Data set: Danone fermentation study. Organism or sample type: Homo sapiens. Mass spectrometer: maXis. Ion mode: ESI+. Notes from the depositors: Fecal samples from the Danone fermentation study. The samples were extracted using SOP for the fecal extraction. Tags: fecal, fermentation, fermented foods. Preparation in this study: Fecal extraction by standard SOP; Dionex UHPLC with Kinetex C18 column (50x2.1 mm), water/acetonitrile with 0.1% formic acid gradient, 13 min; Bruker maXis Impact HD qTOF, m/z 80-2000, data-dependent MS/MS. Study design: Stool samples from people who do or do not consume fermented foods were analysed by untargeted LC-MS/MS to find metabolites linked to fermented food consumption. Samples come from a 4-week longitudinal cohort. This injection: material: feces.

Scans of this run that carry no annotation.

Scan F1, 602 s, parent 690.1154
101.0728 = 0.080
115.0744 = 0.075
563.3745 = 0.058
658.9023 = 0.061
662.2301 = 0.055
666.7747 = 0.075
667.4584 = 0.546
667.7915 = 1.000
668.1252 = 0.545
668.4523 = 0.066
686.4617 = 0.227
686.7985 = 0.197
687.1432 = 0.239
687.4066 = 0.058
687.4644 = 0.191
687.4980 = 0.203
687.8492 = 0.066
688.4814 = 0.069

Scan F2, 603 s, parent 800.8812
87.0431 = 1.000
101.0999 = 0.311
117.0901 = 0.329
175.1350 = 0.435
240.0968 = 0.286
337.1045 = 0.367
423.2528 = 0.342
496.3441 = 0.280
505.3477 = 0.478
743.4879 = 0.304
777.8451 = 0.292
783.5472 = 0.404
784.1962 = 0.342
797.5690 = 0.553
797.6180 = 0.453
798.3693 = 0.267
798.6429 = 0.267
799.2211 = 0.516

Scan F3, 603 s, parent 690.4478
666.7641 = 0.122
667.4554 = 0.675
667.7949 = 1.000
668.1246 = 0.551
668.4633 = 0.242
668.7952 = 0.218
669.1021 = 0.090
676.4497 = 0.090
686.7992 = 0.226
687.1372 = 0.461
687.4434 = 0.154
687.4689 = 0.184
687.8074 = 0.112
688.1645 = 0.086
688.4586 = 0.096
688.5284 = 0.086
688.7819 = 0.088
690.4523 = 0.222

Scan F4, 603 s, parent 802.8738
87.0440 = 0.152
157.1252 = 0.065
229.1497 = 0.081
417.2242 = 0.062
655.4446 = 0.075
737.5024 = 0.067
765.4951 = 0.067
783.5505 = 0.135
783.8772 = 0.241
784.2107 = 0.105
784.5445 = 0.076
798.8893 = 0.077
799.5427 = 0.133
799.6559 = 0.066
800.5511 = 0.248
800.8892 = 0.293
801.2159 = 0.410
802.8726 = 1.000

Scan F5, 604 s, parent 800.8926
87.0438 = 0.353
99.0800 = 0.283
101.0956 = 0.213
117.0920 = 0.250
175.1338 = 0.188
200.1214 = 0.235
229.1444 = 0.180
286.8719 = 0.173
337.1002 = 0.188
430.2784 = 0.279
554.8607 = 0.169
562.5069 = 0.232
612.4086 = 0.176
795.5554 = 0.195
798.5796 = 0.173
798.8920 = 0.426
799.2305 = 0.390
800.8863 = 1.000

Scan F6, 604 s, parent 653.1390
81.0317 = 0.055
87.0432 = 0.060
108.0864 = 0.058
117.0903 = 0.077
137.1055 = 0.050
175.1337 = 0.107
215.1405 = 0.042
337.1044 = 1.000
338.1083 = 0.164

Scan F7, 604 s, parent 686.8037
186.1273 = 0.078
195.1084 = 0.059
215.1503 = 0.065
244.1640 = 0.074
524.3516 = 0.058
561.3604 = 0.059
563.3724 = 0.072
623.4335 = 0.064
643.4279 = 0.058
667.4606 = 0.437
667.7901 = 0.550
668.1248 = 0.143
683.1209 = 0.059
683.4583 = 0.072
683.5206 = 0.064
684.4735 = 0.136
684.8177 = 0.064
686.7991 = 1.000

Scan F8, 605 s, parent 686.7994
101.0946 = 0.132
267.1800 = 0.234
325.8833 = 0.120
351.2219 = 0.225
363.9112 = 0.123
400.2542 = 0.189
438.7818 = 0.147
667.4521 = 1.000
667.7294 = 0.138
667.7877 = 0.820
668.1293 = 0.457
668.4557 = 0.171
679.4421 = 0.147
683.4525 = 0.225
684.4816 = 0.285
684.9772 = 0.141
685.1524 = 0.171
686.8044 = 0.781

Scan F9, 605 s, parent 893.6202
81.0294 = 0.080
87.0445 = 0.119
229.1496 = 0.056
258.1593 = 0.055
378.2514 = 0.053
661.4647 = 0.053
667.7812 = 0.053
695.5793 = 0.056
723.5378 = 0.159
783.5378 = 0.075
783.7905 = 0.056
889.4380 = 0.061
890.0932 = 0.059
891.1396 = 0.075
891.3481 = 0.063
891.5517 = 0.077
891.6523 = 0.263
893.6183 = 1.000

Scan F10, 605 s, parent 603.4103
81.0344 = 0.049
101.0747 = 0.049
112.1339 = 0.040
203.1329 = 0.047
265.1200 = 0.044
272.1482 = 0.040
274.1887 = 0.046
288.9694 = 0.043
322.2464 = 0.041
331.2538 = 0.053
365.1379 = 0.177
583.3952 = 0.047
585.5364 = 0.043
600.5549 = 0.043
601.4534 = 0.133
601.5296 = 0.050
601.7664 = 0.041
603.4083 = 1.000

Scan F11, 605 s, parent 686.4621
117.0890 = 0.119
157.1172 = 0.072
273.1865 = 0.112
343.2653 = 0.072
371.2296 = 0.103
408.2552 = 0.086
485.3102 = 0.076
496.3370 = 0.083
667.4558 = 0.456
667.6595 = 0.088
667.7905 = 0.541
668.1265 = 0.183
679.4600 = 0.090
681.8684 = 0.074
683.4282 = 0.143
683.9553 = 0.108
684.5237 = 0.083
686.4563 = 1.000

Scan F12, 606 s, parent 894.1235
87.0429 = 0.100
117.0932 = 0.061
157.1282 = 0.063
177.1170 = 0.063
236.1557 = 0.063
287.1846 = 0.058
337.1178 = 0.060
371.2370 = 0.086
503.3224 = 0.063
661.4161 = 0.061
758.5241 = 0.061
872.5917 = 0.066
875.5869 = 0.073
891.1464 = 0.104
891.6296 = 0.217
891.9762 = 0.084
892.1339 = 0.110
894.1240 = 1.000

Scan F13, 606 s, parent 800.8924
81.0311 = 0.181
87.0443 = 0.576
117.0888 = 0.150
341.2019 = 0.121
345.2413 = 0.165
467.8195 = 0.150
499.6932 = 0.137
503.3213 = 0.127
525.3491 = 0.155
635.4868 = 0.171
667.4349 = 0.189
737.5084 = 0.121
766.5095 = 0.116
783.8851 = 0.230
797.5801 = 0.121
798.5411 = 0.140
799.3402 = 0.116
800.8812 = 1.000

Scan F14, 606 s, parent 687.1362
117.0876 = 0.058
186.1261 = 0.046
206.1457 = 0.038
233.1750 = 0.069
244.1648 = 0.064
305.8689 = 0.066
389.2715 = 0.040
503.3239 = 0.044
524.3638 = 0.043
667.4667 = 0.114
667.7984 = 0.162
668.1319 = 0.059
668.4640 = 0.086
684.4774 = 0.056
684.8369 = 0.058
685.1421 = 0.055
685.4418 = 0.359
687.1375 = 1.000

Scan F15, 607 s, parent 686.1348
87.0434 = 0.098
186.1227 = 0.141
244.1682 = 0.150
306.2070 = 0.102
313.1925 = 0.105
322.2062 = 0.102
371.2238 = 0.114
445.2772 = 0.120
525.8438 = 0.111
619.3999 = 0.166
625.8133 = 0.095
667.4634 = 0.414
667.7889 = 0.377
668.1353 = 0.159
683.4330 = 0.100
683.8173 = 0.095
684.4491 = 0.129
686.1321 = 1.000

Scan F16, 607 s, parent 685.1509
87.0451 = 0.535
99.0832 = 0.485
186.1227 = 0.416
281.7059 = 0.406
316.1718 = 0.386
351.2284 = 0.723
363.9136 = 0.614
367.1400 = 1.000
387.2335 = 0.475
437.2731 = 0.485
505.3312 = 0.802
621.4218 = 0.416
650.3818 = 0.426
664.4606 = 0.465
667.4555 = 0.733
682.3748 = 0.426
682.5585 = 0.396
683.5389 = 0.733

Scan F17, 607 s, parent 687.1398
101.0946 = 0.038
175.1362 = 0.057
244.1647 = 0.076
247.8326 = 0.047
305.2059 = 0.032
325.2255 = 0.036
351.2246 = 0.050
429.2819 = 0.045
524.3456 = 0.034
667.4648 = 0.114
667.7803 = 0.112
679.4589 = 0.059
683.4456 = 0.033
684.8098 = 0.057
685.1519 = 0.057
685.4391 = 0.262
685.4882 = 0.094
687.1392 = 1.000

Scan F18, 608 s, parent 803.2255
87.0452 = 0.154
200.1188 = 0.111
203.1315 = 0.101
344.9142 = 0.076
467.3071 = 0.098
679.4732 = 0.075
783.5474 = 0.212
783.8629 = 0.107
799.5669 = 0.138
799.6215 = 0.102
799.9121 = 0.090
800.5544 = 0.433
800.8908 = 0.366
801.0463 = 0.083
801.2271 = 0.295
801.5138 = 0.096
801.5682 = 0.439
803.2267 = 1.000

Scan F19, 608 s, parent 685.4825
87.0461 = 0.386
117.0901 = 1.000
157.1030 = 0.380
215.1449 = 0.386
244.1688 = 0.358
267.1755 = 0.604
286.8659 = 0.341
291.2178 = 0.313
342.9224 = 0.346
366.1435 = 0.341
409.7803 = 0.380
445.2747 = 0.452
496.3180 = 0.302
503.3220 = 0.604
563.3859 = 0.363
621.4207 = 0.570
641.4396 = 0.319
679.4520 = 0.844

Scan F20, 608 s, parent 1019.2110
87.0425 = 0.081
145.0820 = 0.041
302.2171 = 0.040
337.1076 = 0.050
338.1126 = 0.043
622.4255 = 0.040
854.5808 = 0.039
989.6787 = 0.038
990.1931 = 0.106
990.6823 = 0.087
1015.1984 = 0.049
1015.6766 = 0.090
1015.7483 = 0.074
1016.2230 = 0.158
1016.7384 = 0.101
1017.2255 = 0.102
1017.6935 = 0.550
1019.2094 = 1.000

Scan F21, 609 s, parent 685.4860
81.0320 = 0.490
117.0913 = 0.875
175.1329 = 0.320
186.1254 = 0.409
215.1464 = 0.498
233.1789 = 0.769
244.1700 = 0.324
248.1662 = 0.332
286.8782 = 0.296
305.8730 = 0.539
325.2199 = 0.332
389.2505 = 0.360
438.2810 = 0.518
447.2927 = 0.559
505.3395 = 0.494
621.4180 = 0.364
679.4761 = 0.461
685.4877 = 1.000

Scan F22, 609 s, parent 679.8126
81.0307 = 0.045
175.1337 = 0.054
233.1777 = 0.040
244.1714 = 0.053
325.2149 = 0.046
337.1041 = 0.436
338.1096 = 0.094
365.1358 = 1.000
366.1414 = 0.274
447.2896 = 0.066
467.8045 = 0.043
676.7947 = 0.210
677.1199 = 0.367
677.4095 = 0.271
677.7974 = 0.082

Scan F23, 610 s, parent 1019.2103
117.0906 = 0.020
371.2437 = 0.020
621.4280 = 0.021
680.4645 = 0.020
735.4907 = 0.025
737.4984 = 0.020
911.6578 = 0.027
989.6835 = 0.025
990.1929 = 0.022
995.1785 = 0.047
1015.2026 = 0.089
1015.6396 = 0.022
1015.7091 = 0.135
1016.2290 = 0.185
1016.7299 = 0.124
1017.2422 = 0.146
1017.6896 = 0.418
1019.2064 = 1.000

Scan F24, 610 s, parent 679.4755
81.0306 = 0.046
117.0914 = 0.087
215.1424 = 0.051
337.1058 = 0.572
338.1089 = 0.120
365.1355 = 1.000
366.1396 = 0.323
367.1421 = 0.041
389.2471 = 0.062
503.3110 = 0.064
563.3757 = 0.052
676.7883 = 0.143
677.1168 = 0.236
677.4085 = 0.339
677.4548 = 0.237
677.7847 = 0.054
679.4664 = 0.092

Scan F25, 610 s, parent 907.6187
81.0299 = 0.062
87.0524 = 0.057
157.1261 = 0.065
159.1450 = 0.059
242.8489 = 0.057
365.1316 = 0.073
884.6218 = 0.220
885.1199 = 0.137
886.1204 = 0.113
887.1146 = 0.066
903.1473 = 0.161
904.1677 = 0.088
904.6172 = 0.088
905.0045 = 0.069
905.1302 = 0.222
905.5560 = 0.094
905.6259 = 0.310
907.6162 = 1.000

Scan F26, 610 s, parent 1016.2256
87.0416 = 0.414
157.1183 = 0.212
175.1340 = 0.523
177.1180 = 0.212
233.1736 = 0.306
365.1370 = 0.234
563.3725 = 0.248
651.3513 = 0.189
737.4984 = 0.473
761.1205 = 0.194
853.5869 = 0.392
854.6013 = 0.324
995.1545 = 0.347
1011.6437 = 0.284
1012.6743 = 0.212
1013.7424 = 0.248
1014.2654 = 0.203
1016.2315 = 1.000

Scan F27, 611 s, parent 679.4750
87.0453 = 0.052
99.0800 = 0.046
117.0917 = 0.154
175.1355 = 0.053
244.1663 = 0.049
267.1786 = 0.046
273.1890 = 0.049
337.1035 = 0.473
338.1084 = 0.054
365.1357 = 1.000
366.1374 = 0.142
367.1463 = 0.041
389.2414 = 0.048
675.9567 = 0.047
676.7830 = 0.172
677.1266 = 0.165
677.4417 = 0.163
677.7946 = 0.116

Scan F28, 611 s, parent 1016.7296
81.0329 = 0.184
87.0457 = 0.217
99.0831 = 0.231
117.0936 = 0.198
233.1775 = 0.170
371.2427 = 0.212
389.2554 = 0.159
505.3259 = 0.195
621.4179 = 0.178
795.5433 = 0.312
796.5380 = 0.237
854.6095 = 0.150
969.6528 = 0.181
989.6987 = 0.164
995.1868 = 0.290
1013.7335 = 0.334
1015.2194 = 0.780
1016.7330 = 1.000

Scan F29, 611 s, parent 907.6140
157.1221 = 0.042
184.9935 = 0.039
189.0806 = 0.050
215.1547 = 0.044
338.1232 = 0.053
527.3509 = 0.056
776.3904 = 0.039
863.5668 = 0.061
884.6265 = 0.067
885.1205 = 0.080
885.6146 = 0.049
885.7122 = 0.057
903.1038 = 0.063
903.6225 = 0.091
904.1122 = 0.049
905.1414 = 0.281
905.6364 = 0.290
907.6167 = 1.000

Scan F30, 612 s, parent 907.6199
101.0957 = 0.059
157.1229 = 0.076
215.1629 = 0.055
487.3256 = 0.050
738.4803 = 0.049
864.5820 = 0.049
884.6218 = 0.057
885.1368 = 0.095
885.6269 = 0.112
886.1207 = 0.050
903.1287 = 0.050
903.6171 = 0.160
903.7159 = 0.052
904.1126 = 0.075
904.6380 = 0.094
905.1356 = 0.075
905.6410 = 0.262
907.6191 = 1.000

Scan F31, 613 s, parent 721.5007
87.0439 = 0.143
175.1341 = 0.041
233.1731 = 0.051
247.8383 = 0.053
301.2112 = 0.105
419.2549 = 0.054
588.5406 = 0.042
667.4659 = 0.068
675.4437 = 0.115
675.4916 = 1.000
676.4980 = 0.465
676.8720 = 0.043
677.5078 = 0.156
685.4388 = 0.086
718.7267 = 0.048
719.4855 = 0.078
719.5353 = 0.065
721.5006 = 0.053

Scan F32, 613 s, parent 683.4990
81.0299 = 0.486
87.0438 = 0.416
117.0907 = 1.000
175.1337 = 0.426
186.1249 = 0.433
267.1762 = 0.453
337.1050 = 0.398
365.1347 = 0.814
366.1394 = 0.802
380.2461 = 0.375
389.2529 = 0.744
409.2651 = 0.482
447.2969 = 0.484
505.3363 = 0.425
563.3716 = 0.530
621.4180 = 0.565
679.4701 = 0.689
680.4713 = 0.411

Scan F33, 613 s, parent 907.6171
99.0829 = 0.099
157.1221 = 0.102
226.9574 = 0.039
687.1450 = 0.046
737.5729 = 0.038
738.4871 = 0.035
775.4302 = 0.079
793.5587 = 0.053
884.6237 = 0.111
885.6323 = 0.070
902.6097 = 0.041
903.1257 = 0.102
903.6244 = 0.071
904.6166 = 0.068
905.0387 = 0.039
905.1396 = 0.207
905.6494 = 0.239
907.6171 = 1.000

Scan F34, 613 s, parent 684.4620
81.0306 = 0.437
87.0437 = 0.408
101.0949 = 0.323
117.0904 = 1.000
186.1221 = 0.392
215.1457 = 0.334
244.1669 = 0.359
247.8303 = 0.463
267.1764 = 0.675
305.8723 = 0.420
325.2207 = 0.433
389.2533 = 0.400
447.2938 = 0.581
505.3422 = 0.498
621.4211 = 0.505
679.4655 = 0.621
679.8015 = 0.336
684.4694 = 0.487

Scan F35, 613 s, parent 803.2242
87.0447 = 0.054
99.0789 = 0.046
117.0885 = 0.045
175.1317 = 0.027
467.3070 = 0.030
496.3271 = 0.031
505.3369 = 0.030
525.3486 = 0.031
563.3738 = 0.030
583.3906 = 0.053
669.9368 = 0.027
679.4641 = 0.043
795.5448 = 0.057
800.5499 = 0.121
800.8850 = 0.082
801.2289 = 0.215
801.5698 = 0.182
803.2201 = 1.000

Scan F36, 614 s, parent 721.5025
203.1260 = 0.042
215.1435 = 0.042
301.2138 = 0.064
302.2212 = 0.044
419.2543 = 0.251
653.5126 = 0.052
668.1457 = 0.055
675.4938 = 1.000
676.4948 = 0.453
677.5145 = 0.165
678.5172 = 0.053
685.4358 = 0.238
686.4434 = 0.043
718.4901 = 0.052
719.4583 = 0.084
719.5161 = 0.077
719.9864 = 0.049
721.5063 = 0.083

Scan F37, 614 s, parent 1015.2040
81.0304 = 0.248
87.0440 = 0.656
145.0853 = 0.197
447.2944 = 0.224
505.3413 = 0.252
563.3772 = 0.329
621.4178 = 0.363
679.4647 = 0.216
737.5014 = 0.356
853.5816 = 0.284
931.1053 = 0.197
994.6761 = 0.293
995.1768 = 0.394
995.6872 = 0.312
1012.7324 = 0.212
1013.2286 = 0.351
1013.6929 = 0.228
1015.2070 = 1.000

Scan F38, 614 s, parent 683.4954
81.0307 = 0.784
87.0428 = 0.677
99.0789 = 0.564
117.0902 = 1.000
175.1328 = 0.772
186.1255 = 0.601
247.8307 = 0.641
365.1337 = 0.669
389.2525 = 0.812
409.2683 = 0.859
438.2822 = 0.611
447.2902 = 0.959
467.3046 = 0.637
496.3300 = 0.607
505.3387 = 0.702
563.3752 = 0.623
679.4623 = 0.804
680.4594 = 0.635

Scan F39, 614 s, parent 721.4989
90.9758 = 0.046
217.0829 = 0.049
419.2132 = 0.046
419.2508 = 0.270
420.2570 = 0.089
495.2620 = 0.076
551.3226 = 0.071
607.3920 = 0.056
637.1088 = 0.041
653.5136 = 0.042
663.4424 = 0.044
675.4897 = 1.000
676.4988 = 0.640
677.4994 = 0.147
685.4354 = 0.500
686.4259 = 0.079
719.4853 = 0.062

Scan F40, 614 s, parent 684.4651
87.0451 = 0.523
117.0921 = 0.622
215.1461 = 0.521
273.1881 = 0.453
286.8587 = 0.531
305.8733 = 0.482
306.2093 = 0.532
313.1955 = 0.459
380.2461 = 0.628
389.2568 = 0.511
409.2685 = 0.529
447.2910 = 0.642
467.3108 = 0.482
496.3307 = 0.514
505.3357 = 0.723
563.3759 = 0.577
621.4171 = 0.768
679.4596 = 1.000

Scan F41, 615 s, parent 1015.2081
87.0421 = 0.609
99.0805 = 0.331
117.0922 = 0.382
505.3323 = 0.364
563.3781 = 0.311
621.4157 = 0.424
679.4583 = 0.507
680.4662 = 0.364
737.5052 = 0.594
738.5038 = 0.331
795.5400 = 0.400
796.5517 = 0.316
853.5934 = 0.531
911.6237 = 0.352
994.6813 = 0.442
995.1901 = 0.379
1012.7217 = 0.328
1015.2077 = 1.000

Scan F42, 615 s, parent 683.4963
87.0440 = 0.720
117.0910 = 1.000
215.1433 = 0.486
233.1755 = 0.483
247.8318 = 0.523
305.8712 = 0.665
366.1393 = 0.627
389.2491 = 0.511
409.7708 = 0.484
438.2920 = 0.516
447.2921 = 0.594
505.3320 = 0.621
563.3741 = 0.468
621.4220 = 0.567
663.4550 = 0.594
679.4658 = 0.625
679.8111 = 0.471
680.4603 = 0.522

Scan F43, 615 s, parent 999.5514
337.1049 = 1.000
338.1101 = 0.184
685.4351 = 0.207
686.4449 = 0.091

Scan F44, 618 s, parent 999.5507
337.1045 = 1.000
338.1072 = 0.214
685.4339 = 0.154
686.4377 = 0.088

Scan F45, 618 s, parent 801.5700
87.0434 = 0.336
99.0806 = 0.250
101.0978 = 0.318
117.0890 = 0.354
267.1778 = 0.279
331.2267 = 0.260
380.2370 = 0.266
383.2515 = 0.247
409.2664 = 0.326
525.3511 = 0.232
612.4159 = 0.239
687.1381 = 0.461
687.4725 = 0.229
794.1968 = 0.232
795.5442 = 0.268
797.5337 = 0.227
799.5267 = 0.289
801.5609 = 1.000

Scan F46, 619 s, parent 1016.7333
117.0898 = 0.137
175.1308 = 0.087
389.2509 = 0.094
447.2925 = 0.107
505.3368 = 0.137
563.3738 = 0.070
621.4186 = 0.075
679.4590 = 0.163
737.4957 = 0.113
795.5386 = 0.113
853.5922 = 0.098
911.6257 = 0.088
912.6206 = 0.085
995.1893 = 0.071
1013.7476 = 0.090
1014.2509 = 0.070
1015.2049 = 0.333
1016.7314 = 1.000

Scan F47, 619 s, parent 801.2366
87.0441 = 0.454
99.0803 = 0.329
117.0900 = 0.366
337.1064 = 0.372
438.2896 = 0.481
447.2926 = 0.291
496.3254 = 0.326
505.3282 = 0.249
525.3533 = 0.307
554.3718 = 0.259
583.3947 = 0.257
679.4567 = 0.334
686.8077 = 0.278
737.5001 = 0.449
795.5482 = 0.473
796.5798 = 0.321
799.5824 = 0.262
801.2316 = 1.000

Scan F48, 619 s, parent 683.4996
99.0809 = 0.389
117.0910 = 0.889
186.1245 = 0.510
215.1471 = 0.429
267.1752 = 0.578
380.2458 = 0.399
389.2508 = 0.550
409.7713 = 0.390
438.2841 = 0.405
447.2945 = 0.592
467.3089 = 0.624
495.2679 = 0.550
505.3339 = 0.550
563.3773 = 0.443
621.4195 = 0.660
663.4561 = 1.000
664.4588 = 0.531
679.4632 = 0.987

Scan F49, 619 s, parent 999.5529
337.1038 = 1.000
338.1068 = 0.198
685.4386 = 0.119
686.4440 = 0.066

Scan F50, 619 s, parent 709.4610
365.0834 = 0.063
365.1330 = 0.767
366.1432 = 0.279
663.4253 = 0.048
686.1132 = 0.167
686.4565 = 0.123
686.8036 = 0.594
687.1366 = 1.000
687.4694 = 0.500
687.8079 = 0.256
705.4596 = 0.137
705.8094 = 0.388
706.1431 = 0.385
706.4696 = 0.191
706.6213 = 0.056
706.8195 = 0.194
707.1632 = 0.110
707.4788 = 0.154

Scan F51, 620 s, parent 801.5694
87.0431 = 0.185
175.1334 = 0.197
291.2169 = 0.130
383.2612 = 0.118
409.2636 = 0.118
438.2880 = 0.144
438.7914 = 0.213
447.2971 = 0.198
525.3504 = 0.193
554.3782 = 0.117
583.8942 = 0.141
679.4595 = 0.178
737.5037 = 0.130
795.5591 = 0.220
796.5560 = 0.200
799.5657 = 0.191
799.9111 = 0.188
801.5656 = 1.000

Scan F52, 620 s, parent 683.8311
81.0300 = 0.447
87.0444 = 0.454
117.0905 = 0.566
175.1350 = 0.440
247.8297 = 0.496
273.1873 = 0.459
305.8741 = 0.442
389.2491 = 0.517
409.2690 = 0.613
438.2909 = 0.622
447.2934 = 0.951
467.3065 = 0.440
505.3314 = 0.597
563.3757 = 0.545
621.4217 = 0.532
663.4545 = 0.661
679.4599 = 1.000
680.4628 = 0.532

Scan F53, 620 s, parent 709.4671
226.9497 = 0.073
365.1361 = 1.000
366.1403 = 0.109
686.4532 = 0.070
686.8046 = 0.822
687.1432 = 0.882
687.4653 = 0.475
687.8124 = 0.157
688.1579 = 0.091
705.4769 = 0.108
705.8078 = 0.447
706.1533 = 0.566
706.4752 = 0.312
706.8148 = 0.327
706.9343 = 0.061
707.1556 = 0.110
707.4778 = 0.108
707.5143 = 0.066

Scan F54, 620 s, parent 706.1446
99.0789 = 0.062
233.1771 = 0.053
317.1920 = 0.060
337.1026 = 0.061
365.1354 = 1.000
366.1382 = 0.217
554.8386 = 0.079
561.3632 = 0.049
686.8033 = 0.626
687.1400 = 0.614
687.4756 = 0.234
687.8073 = 0.114
701.1870 = 0.057
703.5167 = 0.126
703.8321 = 0.061
704.1376 = 0.073
704.4920 = 0.102
706.1465 = 0.496

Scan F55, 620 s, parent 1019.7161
87.0434 = 0.023
117.0893 = 0.023
447.2908 = 0.022
505.3380 = 0.029
563.3693 = 0.025
621.4142 = 0.031
679.4642 = 0.033
737.5078 = 0.040
795.5436 = 0.034
969.6741 = 0.025
1015.7042 = 0.048
1016.2306 = 0.236
1016.7346 = 0.210
1017.2348 = 0.151
1017.6843 = 0.169
1018.0294 = 0.022
1018.1846 = 0.199
1019.7130 = 1.000

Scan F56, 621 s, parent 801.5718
99.0785 = 0.329
117.0901 = 0.394
175.1290 = 0.288
305.8754 = 0.269
380.2451 = 0.288
389.2502 = 0.399
438.2883 = 0.320
467.3057 = 0.365
525.3608 = 0.286
554.3655 = 0.243
563.3755 = 0.346
583.9067 = 0.300
641.4500 = 0.233
679.4666 = 0.317
737.5015 = 0.324
795.5402 = 0.442
799.9263 = 0.228
801.5712 = 1.000

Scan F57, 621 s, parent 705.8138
226.9456 = 0.058
285.8508 = 0.057
365.0922 = 0.082
365.1348 = 0.972
366.1348 = 0.167
445.2841 = 0.063
524.3550 = 0.061
686.8049 = 0.505
687.1384 = 0.589
687.4711 = 0.358
687.5289 = 0.059
687.8060 = 0.160
701.4716 = 0.059
702.1432 = 0.059
703.5500 = 0.054
703.6020 = 0.082
704.1700 = 0.069
705.8195 = 1.000

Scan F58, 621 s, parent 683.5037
117.0919 = 0.505
175.1326 = 0.521
247.8297 = 0.472
267.1770 = 0.581
305.8716 = 0.541
325.2207 = 0.632
380.2478 = 0.560
389.2489 = 0.670
409.2655 = 0.639
438.2901 = 0.571
447.2933 = 0.818
467.3121 = 0.546
496.3318 = 0.501
505.3336 = 0.555
525.3546 = 0.445
563.3735 = 0.474
621.4128 = 0.758
679.4611 = 1.000

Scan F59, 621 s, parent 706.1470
117.0913 = 0.094
186.1270 = 0.093
215.1445 = 0.058
233.1770 = 0.085
329.1911 = 0.069
337.1036 = 0.068
365.1363 = 0.909
366.1411 = 0.189
437.2784 = 0.054
686.8029 = 0.654
687.1387 = 0.474
687.4764 = 0.317
687.8119 = 0.134
703.4991 = 0.067
703.8157 = 0.091
704.1512 = 0.160
704.4857 = 0.160
706.1494 = 1.000

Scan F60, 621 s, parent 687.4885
99.0803 = 0.059
117.0904 = 0.102
175.1332 = 0.061
244.1670 = 0.070
247.8291 = 0.079
267.1752 = 0.100
305.8760 = 0.078
325.2185 = 0.058
409.2635 = 0.065
438.2903 = 0.075
447.2983 = 0.083
467.3085 = 0.063
505.3312 = 0.070
621.4165 = 0.111
679.4661 = 0.114
685.1551 = 0.165
685.4355 = 1.000
685.8203 = 0.110

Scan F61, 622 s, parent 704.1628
81.0285 = 0.068
87.0450 = 0.249
115.0763 = 0.082
206.1294 = 0.067
215.1536 = 0.091
226.9546 = 0.085
258.1622 = 0.075
337.1012 = 0.093
365.0933 = 0.124
365.1357 = 1.000
366.1465 = 0.159
387.2333 = 0.077
389.2715 = 0.116
686.8002 = 0.237
687.1367 = 0.079
687.8010 = 0.075
699.4915 = 0.106
701.5074 = 0.100

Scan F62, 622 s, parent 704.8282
87.0446 = 0.082
99.0805 = 0.058
117.0892 = 0.088
267.1750 = 0.101
313.1977 = 0.061
325.2145 = 0.057
331.2234 = 0.060
365.1361 = 1.000
380.2548 = 0.059
389.2434 = 0.082
467.2975 = 0.066
505.3358 = 0.057
686.8026 = 0.268
687.1409 = 0.206
687.4716 = 0.162
702.4910 = 0.067
702.5253 = 0.088
704.8311 = 0.069

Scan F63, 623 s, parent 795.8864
87.0446 = 0.226
99.0801 = 0.180
117.0904 = 0.284
175.1338 = 0.232
186.1236 = 0.184
215.1430 = 0.207
233.1741 = 0.461
267.1809 = 0.294
305.8745 = 0.198
447.2982 = 0.248
467.3078 = 0.361
496.3335 = 0.226
496.8300 = 0.345
525.3514 = 0.215
583.3975 = 0.313
612.9105 = 0.226
792.0236 = 0.186
793.4882 = 1.000

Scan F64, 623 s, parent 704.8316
87.0431 = 0.112
117.0916 = 0.097
175.1305 = 0.091
215.1439 = 0.068
233.1756 = 0.116
286.8592 = 0.070
287.1868 = 0.071
363.9084 = 0.076
365.1365 = 1.000
366.1432 = 0.185
505.3314 = 0.077
563.3745 = 0.082
611.4019 = 0.072
679.4569 = 0.124
686.7997 = 0.377
687.1350 = 0.181
702.5098 = 0.095
704.8334 = 0.153

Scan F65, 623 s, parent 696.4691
81.0716 = 0.179
101.0721 = 0.216
175.1340 = 0.147
204.1325 = 0.150
229.1480 = 0.163
233.1775 = 0.163
272.1951 = 0.157
385.2350 = 0.301
390.2707 = 0.138
408.2625 = 0.291
480.7960 = 0.172
692.7965 = 0.207
693.4755 = 0.376
693.5706 = 0.696
694.5613 = 0.263
694.8183 = 0.157
694.9586 = 0.138
696.4650 = 1.000

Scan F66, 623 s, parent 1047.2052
87.0472 = 0.083
244.1699 = 0.042
331.1187 = 0.061
342.2088 = 0.046
429.2808 = 0.067
601.4027 = 0.053
1007.0215 = 0.048
1018.7086 = 0.113
1019.2015 = 0.053
1023.6983 = 0.067
1024.7161 = 0.056
1043.4111 = 0.043
1044.7111 = 0.158
1044.7772 = 0.095
1044.9886 = 0.052
1045.2469 = 0.141
1045.2919 = 0.065
1047.2092 = 1.000

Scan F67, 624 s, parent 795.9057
99.0820 = 0.192
101.0957 = 0.190
117.0923 = 0.394
233.1777 = 0.217
305.8728 = 0.160
325.2208 = 0.238
389.2474 = 0.270
438.2871 = 0.294
447.3102 = 0.145
467.3126 = 0.298
496.3326 = 0.170
525.3549 = 0.357
554.3771 = 0.182
555.3619 = 0.164
563.3918 = 0.174
583.3973 = 0.212
737.5016 = 0.135
793.4877 = 1.000

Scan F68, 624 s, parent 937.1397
200.1263 = 0.073
264.7042 = 0.066
337.1107 = 0.143
338.1211 = 0.091
370.9189 = 0.068
454.9846 = 0.075
687.2822 = 0.079
803.9058 = 0.080
903.6139 = 0.068
914.1247 = 0.079
914.6232 = 0.124
922.6275 = 0.069
933.1320 = 0.086
933.6466 = 0.099
934.1589 = 0.313
934.6621 = 0.238
935.1648 = 0.144
937.1428 = 1.000

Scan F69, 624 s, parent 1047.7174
87.0426 = 0.034
115.0797 = 0.038
198.0878 = 0.044
203.1163 = 0.038
399.2430 = 0.042
445.2819 = 0.034
679.4719 = 0.054
737.5078 = 0.044
853.5964 = 0.056
1019.2111 = 0.105
1019.7170 = 0.100
1023.6951 = 0.070
1024.1909 = 0.055
1044.2437 = 0.192
1044.7262 = 0.123
1045.2278 = 0.173
1045.7421 = 0.154
1047.7212 = 1.000

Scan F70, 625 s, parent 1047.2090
87.0429 = 0.092
417.2411 = 0.036
737.5127 = 0.041
769.5442 = 0.029
1018.7156 = 0.032
1019.2127 = 0.077
1020.2142 = 0.037
1023.6931 = 0.042
1024.2087 = 0.039
1024.6982 = 0.055
1042.8455 = 0.045
1044.2448 = 0.162
1044.7306 = 0.160
1045.1655 = 0.049
1045.2400 = 0.193
1045.3147 = 0.038
1045.4575 = 0.035
1047.2123 = 1.000

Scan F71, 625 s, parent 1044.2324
87.0446 = 0.906
117.0908 = 0.200
200.1216 = 0.294
389.2441 = 0.200
436.2680 = 0.206
535.3724 = 0.218
635.9389 = 0.224
705.8262 = 0.200
715.1455 = 0.206
738.5003 = 0.229
885.0629 = 0.265
1023.7002 = 0.406
1024.1870 = 0.229
1024.2401 = 0.394
1024.7129 = 0.471
1027.7219 = 0.206
1041.7513 = 0.535
1044.2297 = 1.000

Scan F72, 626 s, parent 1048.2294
87.0423 = 0.079
563.3676 = 0.042
795.5382 = 0.040
1018.7136 = 0.050
1023.6735 = 0.057
1024.1887 = 0.071
1024.7076 = 0.055
1025.2051 = 0.049
1044.2332 = 0.155
1044.7108 = 0.192
1045.2410 = 0.202
1045.7419 = 0.188
1046.2689 = 0.079
1046.6066 = 0.045
1046.7058 = 1.000
1048.2214 = 0.969

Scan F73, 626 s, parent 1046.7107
81.0314 = 0.032
87.0426 = 0.113
117.0927 = 0.055
118.0948 = 0.061
233.1723 = 0.032
289.1954 = 0.038
337.1008 = 0.030
706.4990 = 0.037
803.2089 = 0.036
960.6257 = 0.041
1001.7233 = 0.030
1018.6953 = 0.035
1023.6978 = 0.037
1024.2025 = 0.056
1024.6978 = 0.044
1044.2335 = 0.230
1044.7350 = 0.210
1046.7079 = 1.000

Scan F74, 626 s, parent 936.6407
117.0926 = 0.113
157.1183 = 0.214
247.1301 = 0.104
283.2684 = 0.095
337.1059 = 0.115
559.5169 = 0.128
602.3954 = 0.090
837.1113 = 0.097
913.6431 = 0.153
914.6230 = 0.101
932.1528 = 0.144
932.6517 = 0.221
933.1459 = 0.216
933.2758 = 0.099
934.1564 = 0.162
934.2400 = 0.090
934.6519 = 0.498
936.6388 = 1.000
